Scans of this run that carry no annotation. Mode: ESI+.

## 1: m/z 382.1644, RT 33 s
│ m/e │ Abund │
│ 84.9595 │ 7 │
│ 138.0211 │ 6 │
│ 156.0338 │ 7 │
│ 174.0428 │ 8 │
│ 184.0279 │ 100 │
│ 185.0314 │ 6 │
│ 192.0560 │ 3 │
│ 202.0386 │ 91 │
│ 203.0425 │ 8 │
│ 220.0485 │ 31 │
│ 283.0966 │ 17 │
│ 284.1014 │ 3 │
│ 301.1065 │ 4 │

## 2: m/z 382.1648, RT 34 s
│ m/e │ Abund │
│ 84.9599 │ 6 │
│ 130.0849 │ 3 │
│ 138.0229 │ 6 │
│ 156.0324 │ 10 │
│ 174.0428 │ 6 │
│ 184.0280 │ 100 │
│ 185.0342 │ 4 │
│ 202.0391 │ 73 │
│ 203.0399 │ 5 │
│ 204.0424 │ 4 │
│ 220.0488 │ 24 │
│ 283.0975 │ 15 │
│ 301.1051 │ 4 │

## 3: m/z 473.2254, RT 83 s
│ m/e │ Abund │
│ 116.0718 │ 9 │
│ 166.0497 │ 5 │
│ 173.0943 │ 6 │
│ 195.0773 │ 58 │
│ 196.0818 │ 5 │
│ 223.0717 │ 100 │
│ 224.0726 │ 16 │
│ 314.2685 │ 7 │

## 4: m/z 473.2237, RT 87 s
│ m/e │ Abund │
│ 70.0648 │ 3 │
│ 116.0706 │ 19 │
│ 161.0712 │ 5 │
│ 167.0833 │ 4 │
│ 195.0761 │ 65 │
│ 196.0779 │ 7 │
│ 223.0710 │ 100 │
│ 224.0741 │ 10 │
│ 276.1375 │ 3 │
│ 294.1432 │ 11 │
│ 295.1455 │ 4 │
│ 322.1383 │ 9 │

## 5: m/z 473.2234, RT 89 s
│ m/e │ Abund │
│ 70.0658 │ 4 │
│ 116.0707 │ 20 │
│ 122.0601 │ 3 │
│ 161.0708 │ 3 │
│ 179.0789 │ 5 │
│ 195.0772 │ 53 │
│ 196.0801 │ 12 │
│ 213.0872 │ 6 │
│ 223.0707 │ 100 │
│ 224.0777 │ 13 │
│ 232.1427 │ 6 │
│ 294.1482 │ 10 │
│ 322.1378 │ 6 │

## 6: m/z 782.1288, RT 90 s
│ m/e │ Abund │
│ 144.0809 │ 100 │
│ 145.0834 │ 9 │
│ 161.1087 │ 13 │
│ 622.0291 │ 21 │

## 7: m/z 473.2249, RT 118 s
│ m/e │ Abund │
│ 116.0719 │ 6 │
│ 187.1095 │ 5 │
│ 195.0779 │ 61 │
│ 213.0855 │ 10 │
│ 223.0715 │ 100 │
│ 224.0721 │ 8 │
│ 225.0834 │ 8 │
│ 237.1287 │ 6 │
│ 294.1428 │ 13 │
│ 322.1367 │ 6 │

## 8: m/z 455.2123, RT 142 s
│ m/e │ Abund │
│ 81.0339 │ 5 │
│ 86.0940 │ 7 │
│ 116.0726 │ 13 │
│ 166.0496 │ 7 │
│ 171.1143 │ 6 │
│ 195.0765 │ 54 │
│ 196.0779 │ 12 │
│ 223.0704 │ 100 │
│ 224.0743 │ 14 │
│ 230.1122 │ 7 │
│ 232.1444 │ 7 │
│ 294.1445 │ 10 │
│ 322.1414 │ 6 │
│ 323.1462 │ 5 │
│ 438.1828 │ 5 │

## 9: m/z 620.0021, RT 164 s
│ m/e │ Abund │
│ 269.9370 │ 4 │
│ 289.9460 │ 6 │
│ 331.9526 │ 13 │
│ 351.9620 │ 7 │
│ 353.9567 │ 4 │
│ 371.9708 │ 5 │
│ 373.9651 │ 5 │
│ 393.9721 │ 22 │
│ 413.9818 │ 9 │
│ 415.9728 │ 14 │
│ 455.9881 │ 16 │
│ 457.9810 │ 6 │
│ 475.9933 │ 20 │
│ 477.9893 │ 38 │
│ 478.9858 │ 5 │
│ 540.0053 │ 100 │
│ 541.0102 │ 11 │
│ 558.0167 │ 32 │

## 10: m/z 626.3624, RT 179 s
│ m/e │ Abund │
│ 101.0718 │ 10 │
│ 115.0875 │ 4 │
│ 116.0712 │ 5 │
│ 158.0917 │ 7 │
│ 173.0922 │ 5 │
│ 175.1193 │ 11 │
│ 183.1135 │ 3 │
│ 211.1097 │ 4 │
│ 271.1803 │ 5 │
│ 339.1675 │ 16 │
│ 478.9937 │ 5 │
│ 540.0079 │ 3 │
│ 541.0120 │ 9 │
│ 559.0211 │ 3 │
│ 622.0319 │ 4 │
│ 623.0317 │ 100 │
│ 624.0322 │ 28 │
│ 626.3624 │ 81 │

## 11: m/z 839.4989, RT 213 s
│ m/e │ Abund │
│ 70.0664 │ 53 │
│ 86.0957 │ 35 │
│ 116.0698 │ 37 │
│ 137.0600 │ 42 │
│ 155.0799 │ 54 │
│ 173.0937 │ 74 │
│ 183.1488 │ 34 │
│ 189.0886 │ 34 │
│ 199.1084 │ 31 │
│ 230.1125 │ 76 │
│ 279.1316 │ 33 │
│ 329.1818 │ 31 │
│ 351.1973 │ 45 │
│ 357.2154 │ 57 │
│ 414.2326 │ 46 │
│ 629.3302 │ 100 │
│ 630.3323 │ 31 │
│ 839.5015 │ 39 │

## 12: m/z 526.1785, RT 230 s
│ m/e │ Abund │
│ 369.1784 │ 6 │
│ 387.1841 │ 12 │
│ 388.1913 │ 5 │
│ 405.1982 │ 10 │
│ 423.2077 │ 6 │
│ 467.1420 │ 6 │
│ 485.1516 │ 58 │
│ 486.1552 │ 19 │
│ 487.1556 │ 6 │
│ 503.1611 │ 100 │
│ 504.1654 │ 22 │
│ 505.1631 │ 10 │
│ 506.1593 │ 3 │
│ 521.1778 │ 4 │

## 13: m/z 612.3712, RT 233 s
│ m/e │ Abund │
│ 86.0969 │ 24 │
│ 129.1044 │ 11 │
│ 157.1329 │ 80 │
│ 171.1147 │ 17 │
│ 179.0700 │ 10 │
│ 181.0489 │ 100 │
│ 185.1300 │ 43 │
│ 185.1631 │ 12 │
│ 227.1043 │ 26 │
│ 242.1486 │ 48 │
│ 243.1536 │ 11 │
│ 270.1803 │ 22 │
│ 318.1793 │ 18 │
│ 327.2426 │ 15 │
│ 340.1840 │ 18 │
│ 355.2350 │ 10 │
│ 431.2606 │ 14 │
│ 454.2364 │ 14 │

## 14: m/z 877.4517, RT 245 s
│ m/e │ Abund │
│ 279.1347 │ 29 │
│ 302.1480 │ 100 │
│ 303.1513 │ 18 │
│ 312.1548 │ 14 │
│ 330.1654 │ 15 │
│ 345.1870 │ 11 │
│ 351.2043 │ 16 │
│ 415.2505 │ 13 │
│ 433.1931 │ 17 │
│ 443.2469 │ 21 │
│ 444.2511 │ 9 │
│ 475.2236 │ 13 │
│ 546.3008 │ 8 │
│ 556.2754 │ 8 │
│ 574.2871 │ 18 │
│ 629.3273 │ 34 │
│ 630.3358 │ 9 │
│ 875.4378 │ 9 │

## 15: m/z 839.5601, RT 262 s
│ m/e │ Abund │
│ 215.1384 │ 26 │
│ 286.1758 │ 41 │
│ 298.2163 │ 10 │
│ 310.2118 │ 16 │
│ 328.2251 │ 26 │
│ 371.2668 │ 12 │
│ 381.2495 │ 17 │
│ 399.2609 │ 54 │
│ 400.2646 │ 13 │
│ 441.3063 │ 12 │
│ 484.3512 │ 12 │
│ 494.3373 │ 31 │
│ 512.3437 │ 100 │
│ 513.3494 │ 27 │
│ 607.4174 │ 19 │
│ 608.4221 │ 11 │
│ 625.4267 │ 62 │
│ 626.4291 │ 26 │

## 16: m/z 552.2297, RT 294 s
│ m/e │ Abund │
│ 144.0991 │ 7 │
│ 201.1643 │ 7 │
│ 301.2405 │ 6 │
│ 393.2123 │ 11 │
│ 395.2262 │ 75 │
│ 396.2289 │ 25 │
│ 413.2354 │ 100 │
│ 414.2380 │ 30 │
│ 415.2404 │ 8 │
│ 426.3199 │ 25 │
│ 427.3216 │ 8 │
│ 431.2468 │ 19 │
│ 432.2502 │ 7 │
│ 493.1943 │ 80 │
│ 494.1939 │ 33 │
│ 495.1977 │ 9 │
│ 511.2049 │ 57 │
│ 512.2101 │ 18 │

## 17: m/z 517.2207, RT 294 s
│ m/e │ Abund │
│ 142.9392 │ 100 │
│ 144.9348 │ 4 │
│ 357.2788 │ 5 │
│ 397.2715 │ 15 │
│ 485.3731 │ 13 │
│ 503.3846 │ 4 │

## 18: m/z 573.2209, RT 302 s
│ m/e │ Abund │
│ 142.9393 │ 4 │
│ 164.9205 │ 6 │
│ 166.0856 │ 22 │
│ 283.0595 │ 24 │
│ 284.0634 │ 5 │
│ 395.2358 │ 6 │
│ 413.2309 │ 6 │
│ 430.1269 │ 4 │
│ 448.0698 │ 5 │
│ 448.1404 │ 100 │
│ 449.1407 │ 27 │

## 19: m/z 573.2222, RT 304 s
│ m/e │ Abund │
│ 164.9204 │ 9 │
│ 166.0875 │ 23 │
│ 209.0493 │ 6 │
│ 283.0625 │ 18 │
│ 448.1416 │ 100 │
│ 449.1410 │ 18 │
│ 571.2651 │ 17 │

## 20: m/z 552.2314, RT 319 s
│ m/e │ Abund │
│ 357.2744 │ 9 │
│ 395.2262 │ 69 │
│ 396.2296 │ 15 │
│ 413.2361 │ 85 │
│ 414.2391 │ 30 │
│ 431.2485 │ 34 │
│ 449.2568 │ 10 │
│ 493.1938 │ 75 │
│ 494.1999 │ 19 │
│ 495.1907 │ 9 │
│ 511.2050 │ 100 │
│ 512.2069 │ 34 │
│ 513.2078 │ 5 │
│ 529.2128 │ 92 │
│ 530.2173 │ 23 │
│ 531.2120 │ 6 │
│ 547.2224 │ 12 │
│ 548.2305 │ 6 │

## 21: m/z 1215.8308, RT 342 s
│ m/e │ Abund │
│ 821.5219 │ 6 │
│ 822.5264 │ 3 │
│ 823.5398 │ 100 │
│ 824.5441 │ 49 │
│ 825.5479 │ 14 │
│ 826.5440 │ 3 │

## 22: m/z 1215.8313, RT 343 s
│ m/e │ Abund │
│ 413.2694 │ 6 │
│ 435.2490 │ 100 │
│ 436.2514 │ 26 │
│ 437.2552 │ 3 │
│ 805.5243 │ 4 │
│ 819.5097 │ 59 │
│ 820.5130 │ 65 │
│ 821.5183 │ 61 │
│ 822.5221 │ 25 │
│ 823.5107 │ 13 │
│ 825.5248 │ 74 │
│ 826.5300 │ 44 │
│ 827.5335 │ 12 │
│ 828.5450 │ 4 │

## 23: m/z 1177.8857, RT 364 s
│ m/e │ Abund │
│ 339.2688 │ 9 │
│ 357.2797 │ 100 │
│ 358.2827 │ 38 │
│ 359.2860 │ 5 │
│ 375.2897 │ 25 │
│ 376.2932 │ 7 │
│ 767.5824 │ 4 │
│ 785.5928 │ 20 │
│ 786.5963 │ 11 │

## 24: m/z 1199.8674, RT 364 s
│ m/e │ Abund │
│ 413.2668 │ 6 │
│ 415.2827 │ 100 │
│ 416.2861 │ 26 │
│ 417.2891 │ 4 │
│ 433.2932 │ 12 │
│ 434.2964 │ 3 │
│ 807.5746 │ 17 │
│ 808.5777 │ 9 │

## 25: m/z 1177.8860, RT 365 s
│ m/e │ Abund │
│ 339.2690 │ 6 │
│ 357.2796 │ 100 │
│ 358.2829 │ 26 │
│ 359.2861 │ 3 │
│ 375.2900 │ 16 │
│ 376.2934 │ 4 │
│ 785.5931 │ 11 │
│ 786.5963 │ 6 │

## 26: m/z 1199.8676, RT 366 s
│ m/e │ Abund │
│ 413.2667 │ 34 │
│ 414.2707 │ 10 │
│ 415.2826 │ 100 │
│ 416.2861 │ 26 │
│ 417.2888 │ 4 │
│ 433.2928 │ 13 │
│ 434.2962 │ 3 │
│ 807.5743 │ 16 │
│ 808.5777 │ 8 │

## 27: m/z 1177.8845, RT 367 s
│ m/e │ Abund │
│ 339.2670 │ 7 │
│ 355.2654 │ 4 │
│ 357.2798 │ 100 │
│ 358.2831 │ 28 │
│ 359.2865 │ 4 │
│ 373.2716 │ 4 │
│ 375.2889 │ 13 │
│ 376.2923 │ 4 │
│ 785.5922 │ 9 │
│ 786.5950 │ 4 │

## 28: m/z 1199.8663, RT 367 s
│ m/e │ Abund │
│ 413.2682 │ 61 │
│ 414.2658 │ 15 │
│ 415.2822 │ 100 │
│ 416.2823 │ 23 │
│ 417.2923 │ 5 │
│ 433.2941 │ 15 │
│ 434.2940 │ 7 │
│ 805.5643 │ 4 │
│ 807.5790 │ 16 │
│ 808.5818 │ 10 │
│ 809.5818 │ 4 │

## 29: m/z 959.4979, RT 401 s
│ m/e │ Abund │
│ 109.0274 │ 4 │
│ 959.4992 │ 100 │

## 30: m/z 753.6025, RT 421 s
│ m/e │ Abund │
│ 109.1005 │ 10 │
│ 121.0967 │ 6 │
│ 135.1198 │ 6 │
│ 149.1360 │ 11 │
│ 163.1477 │ 6 │
│ 177.1657 │ 6 │
│ 181.1225 │ 7 │
│ 191.1784 │ 8 │
│ 195.1360 │ 17 │
│ 203.1767 │ 6 │
│ 209.1550 │ 19 │
│ 223.1692 │ 5 │
│ 250.1847 │ 6 │
│ 263.1987 │ 10 │
│ 323.2761 │ 10 │
│ 341.2819 │ 20 │
│ 359.2959 │ 100 │
│ 360.2949 │ 23 │

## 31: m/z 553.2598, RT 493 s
│ m/e │ Abund │
│ 199.1339 │ 6 │
│ 550.6295 │ 89 │
│ 551.6323 │ 51 │
│ 553.2565 │ 100 │

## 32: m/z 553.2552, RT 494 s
│ m/e │ Abund │
│ 184.8863 │ 5 │
│ 419.1881 │ 7 │
│ 550.6290 │ 100 │
│ 551.6331 │ 45 │
│ 553.2559 │ 60 │

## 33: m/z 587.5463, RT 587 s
│ m/e │ Abund │
│ 123.0393 │ 4 │
│ 158.9659 │ 4 │
│ 184.8924 │ 4 │
│ 197.0758 │ 4 │
│ 242.8453 │ 4 │
│ 267.1194 │ 3 │
│ 319.1987 │ 4 │
│ 342.7749 │ 3 │
│ 558.0181 │ 6 │
│ 585.4064 │ 3 │
│ 585.4458 │ 4 │
│ 585.4933 │ 4 │
│ 587.5493 │ 100 │

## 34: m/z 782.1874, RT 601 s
│ m/e │ Abund │
│ 123.0379 │ 4 │
│ 137.0538 │ 3 │
│ 209.0788 │ 3 │
│ 225.0447 │ 3 │
│ 237.1121 │ 2 │
│ 284.8116 │ 2 │
│ 299.0638 │ 3 │
│ 301.0601 │ 3 │
│ 311.1427 │ 2 │
│ 358.0650 │ 3 │
│ 430.0816 │ 3 │
│ 782.1867 │ 100 │

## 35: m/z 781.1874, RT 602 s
│ m/e │ Abund │
│ 184.8881 │ 3 │
│ 197.0823 │ 4 │
│ 223.0654 │ 3 │
│ 253.1067 │ 3 │
│ 281.0527 │ 2 │
│ 283.0511 │ 2 │
│ 285.0063 │ 4 │
│ 295.1467 │ 3 │
│ 299.0622 │ 6 │
│ 343.0144 │ 2 │
│ 355.0723 │ 8 │
│ 356.0741 │ 9 │
│ 359.0608 │ 2 │
│ 371.1053 │ 2 │
│ 372.0997 │ 5 │
│ 430.0840 │ 2 │
│ 779.3495 │ 2 │
│ 781.1871 │ 100 │

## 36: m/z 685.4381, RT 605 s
│ m/e │ Abund │
│ 123.0427 │ 30 │
│ 191.0270 │ 14 │
│ 204.1125 │ 13 │
│ 275.1613 │ 13 │
│ 366.9028 │ 14 │
│ 627.5280 │ 12 │
│ 683.4458 │ 20 │
│ 685.4325 │ 100 │

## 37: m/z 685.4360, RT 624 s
│ m/e │ Abund │
│ 137.0598 │ 8 │
│ 177.0919 │ 5 │
│ 179.0693 │ 6 │
│ 181.0840 │ 16 │
│ 190.9001 │ 7 │
│ 209.0798 │ 13 │
│ 211.0957 │ 9 │
│ 223.0965 │ 7 │
│ 237.1103 │ 6 │
│ 251.0882 │ 6 │
│ 251.1238 │ 9 │
│ 269.1433 │ 6 │
│ 271.1124 │ 5 │
│ 311.1484 │ 9 │
│ 327.1378 │ 6 │
│ 381.1764 │ 6 │
│ 683.4392 │ 9 │
│ 685.4344 │ 100 │

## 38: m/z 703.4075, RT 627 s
│ m/e │ Abund │
│ 115.9643 │ 7 │
│ 123.0419 │ 10 │
│ 137.0572 │ 7 │
│ 177.0925 │ 7 │
│ 197.0743 │ 9 │
│ 307.1495 │ 12 │
│ 345.1646 │ 7 │
│ 427.1931 │ 6 │
│ 645.3723 │ 12 │
│ 671.3193 │ 8 │
│ 671.3860 │ 100 │
│ 672.3885 │ 58 │
│ 673.3788 │ 9 │
│ 685.4078 │ 12 │
│ 701.3914 │ 12 │
│ 701.4268 │ 14 │
│ 701.5591 │ 11 │
│ 703.4066 │ 32 │

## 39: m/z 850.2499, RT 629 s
│ m/e │ Abund │
│ 167.0547 │ 12 │
│ 223.0638 │ 17 │
│ 281.0515 │ 23 │
│ 285.0097 │ 20 │
│ 297.0818 │ 16 │
│ 299.0643 │ 33 │
│ 341.0174 │ 23 │
│ 355.0689 │ 100 │
│ 356.0717 │ 50 │
│ 357.0681 │ 22 │
│ 359.0283 │ 28 │
│ 360.0275 │ 12 │
│ 361.0229 │ 12 │
│ 371.1024 │ 47 │
│ 372.1025 │ 19 │
│ 429.0927 │ 23 │
│ 430.0925 │ 15 │
│ 445.1164 │ 17 │

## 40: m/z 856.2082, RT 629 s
│ m/e │ Abund │
│ 197.0787 │ 9 │
│ 225.0600 │ 8 │
│ 282.0519 │ 8 │
│ 301.0622 │ 9 │
│ 355.0682 │ 23 │
│ 356.0733 │ 19 │
│ 357.0693 │ 34 │
│ 359.0294 │ 9 │
│ 360.0257 │ 9 │
│ 361.0300 │ 7 │
│ 371.0989 │ 13 │
│ 431.0896 │ 7 │
│ 856.2037 │ 100 │

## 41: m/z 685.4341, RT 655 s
│ m/e │ Abund │
│ 123.0427 │ 16 │
│ 137.0592 │ 9 │
│ 177.0879 │ 6 │
│ 197.0786 │ 7 │
│ 209.0768 │ 13 │
│ 237.1077 │ 12 │
│ 255.1201 │ 6 │
│ 311.1484 │ 7 │
│ 323.1486 │ 7 │
│ 325.1617 │ 8 │
│ 335.1844 │ 5 │
│ 351.1808 │ 6 │
│ 383.2199 │ 5 │
│ 401.1761 │ 6 │
│ 683.3568 │ 6 │
│ 683.4458 │ 11 │
│ 683.6236 │ 8 │
│ 685.4366 │ 100 │

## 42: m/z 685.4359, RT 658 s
│ m/e │ Abund │
│ 123.0424 │ 9 │
│ 125.0204 │ 6 │
│ 137.0583 │ 11 │
│ 165.0509 │ 7 │
│ 181.0832 │ 12 │
│ 211.0948 │ 8 │
│ 237.1064 │ 8 │
│ 267.1172 │ 7 │
│ 321.1331 │ 6 │
│ 323.1449 │ 9 │
│ 367.1752 │ 7 │
│ 369.1963 │ 6 │
│ 381.2220 │ 6 │
│ 683.3617 │ 14 │
│ 683.4380 │ 11 │
│ 683.5671 │ 7 │
│ 683.6218 │ 9 │
│ 685.4396 │ 100 │

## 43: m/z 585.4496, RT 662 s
│ m/e │ Abund │
│ 107.9682 │ 2 │
│ 123.0416 │ 7 │
│ 132.9926 │ 4 │
│ 137.0586 │ 5 │
│ 158.9647 │ 3 │
│ 162.9958 │ 4 │
│ 165.0563 │ 3 │
│ 179.0674 │ 5 │
│ 195.0921 │ 3 │
│ 197.0764 │ 4 │
│ 236.1350 │ 2 │
│ 237.1137 │ 5 │
│ 265.1088 │ 4 │
│ 277.1399 │ 3 │
│ 323.1426 │ 5 │
│ 529.3917 │ 6 │
│ 582.3764 │ 12 │
│ 585.4490 │ 100 │

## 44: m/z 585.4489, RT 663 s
│ m/e │ Abund │
│ 80.9478 │ 8 │
│ 123.0415 │ 9 │
│ 158.9593 │ 5 │
│ 163.0715 │ 5 │
│ 165.0516 │ 6 │
│ 181.0845 │ 9 │
│ 197.0788 │ 6 │
│ 209.0766 │ 11 │
│ 221.1157 │ 7 │
│ 251.1275 │ 5 │
│ 253.1080 │ 7 │
│ 267.1193 │ 7 │
│ 271.1167 │ 5 │
│ 529.3859 │ 10 │
│ 582.3661 │ 15 │
│ 583.2767 │ 7 │
│ 583.3738 │ 9 │
│ 585.4491 │ 100 │

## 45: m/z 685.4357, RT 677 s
│ m/e │ Abund │
│ 685.4355 │ 100 │

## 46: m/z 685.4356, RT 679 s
│ m/e │ Abund │
│ 685.4350 │ 100 │

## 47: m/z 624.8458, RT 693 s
│ m/e │ Abund │
│ 80.9468 │ 3 │
│ 90.9751 │ 5 │
│ 123.0397 │ 8 │
│ 158.9642 │ 8 │
│ 181.0837 │ 5 │
│ 216.9218 │ 10 │
│ 226.9491 │ 10 │
│ 475.9919 │ 6 │
│ 477.9846 │ 3 │
│ 540.0049 │ 20 │
│ 558.0244 │ 5 │
│ 621.4172 │ 4 │
│ 622.0294 │ 100 │
│ 623.0322 │ 21 │

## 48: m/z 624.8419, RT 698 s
│ m/e │ Abund │
│ 90.9772 │ 5 │
│ 123.0395 │ 3 │
│ 158.9648 │ 6 │
│ 216.9229 │ 8 │
│ 226.9519 │ 8 │
│ 540.0079 │ 13 │
│ 558.0133 │ 3 │
│ 621.4135 │ 3 │
│ 622.0294 │ 100 │
│ 623.0301 │ 19 │

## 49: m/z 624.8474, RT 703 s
│ m/e │ Abund │
│ 90.9760 │ 4 │
│ 158.9640 │ 9 │
│ 181.0839 │ 3 │
│ 209.0757 │ 4 │
│ 216.9247 │ 4 │
│ 218.9208 │ 5 │
│ 226.9515 │ 12 │
│ 237.1066 │ 3 │
│ 477.9872 │ 4 │
│ 540.0048 │ 11 │
│ 558.0198 │ 8 │
│ 621.4207 │ 4 │
│ 622.0290 │ 100 │
│ 623.0297 │ 13 │

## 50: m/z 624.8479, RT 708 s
│ m/e │ Abund │
│ 158.9630 │ 7 │
│ 216.9225 │ 9 │
│ 226.9503 │ 9 │
│ 393.9645 │ 3 │
│ 475.9874 │ 3 │
│ 477.9903 │ 5 │
│ 540.0071 │ 10 │
│ 541.0029 │ 3 │
│ 558.0140 │ 3 │
│ 622.0269 │ 100 │
│ 623.0279 │ 16 │

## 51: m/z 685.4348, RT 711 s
│ m/e │ Abund │
│ 158.9638 │ 5 │
│ 205.0449 │ 2 │
│ 209.0734 │ 3 │
│ 216.9206 │ 4 │
│ 226.9551 │ 7 │
│ 235.1275 │ 3 │
│ 243.9390 │ 2 │
│ 280.9977 │ 3 │
│ 294.9379 │ 3 │
│ 311.1503 │ 2 │
│ 381.1784 │ 2 │
│ 412.9630 │ 3 │
│ 683.3134 │ 3 │
│ 683.4185 │ 3 │
│ 685.4362 │ 100 │

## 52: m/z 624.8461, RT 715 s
│ m/e │ Abund │
│ 158.9632 │ 7 │
│ 216.9217 │ 7 │
│ 218.9186 │ 3 │
│ 226.9513 │ 16 │
│ 455.9832 │ 3 │
│ 477.9870 │ 4 │
│ 540.0125 │ 10 │
│ 558.0264 │ 5 │
│ 622.0308 │ 100 │
│ 623.0336 │ 21 │

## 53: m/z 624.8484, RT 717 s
│ m/e │ Abund │
│ 90.9762 │ 4 │
│ 158.9649 │ 5 │
│ 216.9215 │ 9 │
│ 226.9500 │ 8 │
│ 477.9879 │ 6 │
│ 540.0061 │ 11 │
│ 622.0285 │ 100 │
│ 623.0302 │ 18 │

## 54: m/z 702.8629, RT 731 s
│ m/e │ Abund │
│ 90.9768 │ 7 │
│ 158.9640 │ 28 │
│ 226.9514 │ 100 │
│ 227.9516 │ 4 │
│ 294.9372 │ 4 │
│ 362.9259 │ 18 │
│ 430.9077 │ 3 │

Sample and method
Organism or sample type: Acinonyx jubatus
Mass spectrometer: maXis
Material: feces
Time: DAY 181
Health: healthy
Method: C18 positive ESI maXis
Study: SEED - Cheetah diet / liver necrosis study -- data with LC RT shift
